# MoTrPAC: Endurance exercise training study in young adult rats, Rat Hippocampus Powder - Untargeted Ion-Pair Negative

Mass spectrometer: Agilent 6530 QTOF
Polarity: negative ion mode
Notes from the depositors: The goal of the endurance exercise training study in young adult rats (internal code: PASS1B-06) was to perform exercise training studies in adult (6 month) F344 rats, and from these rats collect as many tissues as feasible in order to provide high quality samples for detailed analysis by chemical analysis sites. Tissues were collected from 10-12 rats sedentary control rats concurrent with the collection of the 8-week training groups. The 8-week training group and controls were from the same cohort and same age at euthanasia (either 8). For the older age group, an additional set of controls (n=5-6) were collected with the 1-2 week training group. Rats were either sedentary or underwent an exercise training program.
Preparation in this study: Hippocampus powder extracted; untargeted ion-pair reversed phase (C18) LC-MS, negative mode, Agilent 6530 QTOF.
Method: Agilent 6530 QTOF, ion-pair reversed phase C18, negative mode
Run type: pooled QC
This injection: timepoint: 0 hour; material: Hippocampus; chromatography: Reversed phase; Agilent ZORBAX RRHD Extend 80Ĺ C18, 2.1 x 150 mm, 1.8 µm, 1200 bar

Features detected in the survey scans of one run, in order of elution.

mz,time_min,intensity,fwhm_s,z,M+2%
835.536,17.34,1.4e3,11,-,-
925.566,17.34,1.1e3,23,-,-
1087.028,17.36,1.3e3,17,1,-
918.558,17.36,9.5e2,12,-,-
739.501,17.36,9.2e2,5,-,-
837.625,17.37,1.1e3,5,-,-
1097.537,17.37,1.0e3,16,-,-
864.503,17.37,8.8e2,16,-,-
427.323,17.39,1.7e3,9,-,-
959.622,17.39,1.3e3,20,-,-
899.624,17.39,8.8e2,4,-,-
1087.527,17.41,1.7e3,11,-,-
860.564,17.41,1.3e3,12,-,-
833.631,17.41,1.0e3,9,-,-
778.505,17.42,1.1e3,21,-,-
570.336,17.44,9.4e2,9,-,-
918.549,17.44,9.0e2,4,-,-
